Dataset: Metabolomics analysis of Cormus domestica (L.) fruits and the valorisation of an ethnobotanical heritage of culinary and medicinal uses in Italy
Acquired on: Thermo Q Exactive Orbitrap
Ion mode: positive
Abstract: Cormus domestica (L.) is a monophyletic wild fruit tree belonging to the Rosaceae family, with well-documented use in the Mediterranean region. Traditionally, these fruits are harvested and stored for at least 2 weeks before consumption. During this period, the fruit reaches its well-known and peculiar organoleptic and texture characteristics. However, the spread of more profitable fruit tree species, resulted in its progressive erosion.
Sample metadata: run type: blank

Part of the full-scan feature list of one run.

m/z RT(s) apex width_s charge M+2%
149.9608 2 4.0e6 30 - -
141.9584 23 6.9e6 5 - -
150.9686 23 6.3e6 4 - -
159.9689 23 3.9e6 5 - -
149.0023 23 2.6e7 2 1 -
167.0128 23 8.3e6 2 - -
181.0284 23 3.8e6 2 - -
93.0125 23 3.5e6 3 - -
84.9595 24 2.1e7 1 1 -
120.9806 24 2.0e7 1 - -
125.0387 24 1.6e7 2 1 17
111.0231 24 1.5e7 2 - -
121.0074 24 1.1e7 2 - -
139.0180 24 1.1e7 2 - -
153.0335 24 5.1e6 2 - -
134.9963 24 4.4e7 2 1 1
149.0119 24 1.3e7 2 1 4
133.0344 24 5.3e6 2 1 16
153.0069 24 2.7e6 2 - -
116.9857 24 5.9e7 2 1 2
102.9701 24 5.7e7 2 1 1
84.9596 24 3.4e7 1 1 -
148.9756 24 2.0e7 2 1 -
130.9650 24 1.5e7 2 - -
182.9022 24 1.5e7 2 - -
162.9911 24 1.2e7 2 1 -
125.9861 24 1.1e7 2 1 5
119.0188 24 9.7e6 2 1 15
143.9966 24 6.5e6 2 - -
105.0031 24 4.1e6 2 1 14
166.9862 24 2.9e6 2 - -
158.0122 24 2.8e6 2 - -
177.0067 24 2.7e6 2 - -
90.9765 26 5.7e6 2 - -
118.0861 28 9.4e6 3 - -
172.9922 28 2.8e6 164 - -
152.0471 29 2.9e6 2 - -
102.1276 29 3.4e7 1 1 -
194.1174 29 1.3e7 2 - -
178.1224 30 9.1e6 2 1 -
122.0963 30 1.7e7 3 1 12
163.9764 30 1.4e7 388 1 -
129.0521 31 1.5e7 3 1 -
118.9789 31 3.3e6 5 - -
196.0026 31 3.1e6 6 - -
173.9846 31 2.7e6 8 - -
116.9857 31 7.3e6 123 - -
164.9843 31 4.4e6 7 - -
149.0120 31 3.1e6 5 - -
102.9701 32 2.9e6 1 - -
159.0129 34 5.3e6 189 1 9
102.9701 38 3.8e6 6 - -
181.9869 38 2.7e6 268 - -
187.0078 41 3.1e6 155 - -
102.9701 86 4.2e6 124 - -
283.2629 96 3.4e6 176 - -
116.9858 159 6.1e6 8 - -
116.9858 162 6.6e6 4 - -
116.9858 165 6.6e6 1 - -
116.9858 170 7.3e6 4 - -
122.0963 170 5.4e6 47 - -
116.9858 178 8.5e6 9 - -
116.9858 180 8.0e6 1 - -
102.9701 182 3.9e6 2 - -
171.9789 182 5.1e6 2 - -
139.9527 182 4.6e6 2 - -
157.9633 182 3.7e6 1 - -
148.9531 182 3.0e6 1 - -
184.9852 182 2.7e6 5 - -
135.9816 183 1.9e7 1 - -
116.9857 183 1.8e7 4 - -
172.9785 183 1.8e7 2 - -
140.9522 183 1.8e7 2 - -
144.9818 183 1.5e7 2 1 49
126.9812 183 1.5e7 1 - -
121.9659 183 1.4e7 1 - -
149.9525 183 1.3e7 2 1 57
132.9580 183 1.3e7 5 - -
112.9656 183 1.3e7 1 - -
158.9628 183 1.2e7 3 - -
141.9584 183 1.1e7 5 1 36
174.9753 183 1.0e7 3 1 73
142.9491 183 1.0e7 2 1 73
137.9797 183 7.7e6 1 - -
128.9794 183 7.0e6 1 - -
160.9596 183 6.9e6 2 1 68
114.9638 183 6.4e6 1 - -
123.9641 183 6.3e6 1 - -
181.9787 183 5.6e6 2 - -
153.9482 183 4.7e6 2 - -
127.9791 183 3.8e6 3 - -
130.9873 183 3.6e6 1 - -
94.9550 183 3.6e6 2 - -
103.9553 183 3.5e6 2 - -
183.9756 183 3.3e6 3 1 67
161.9693 183 2.9e6 5 - -
129.9795 183 2.8e6 2 - -
167.9631 183 2.7e6 5 - -
116.9858 185 1.2e7 4 - -
171.9789 185 6.5e6 1 - -
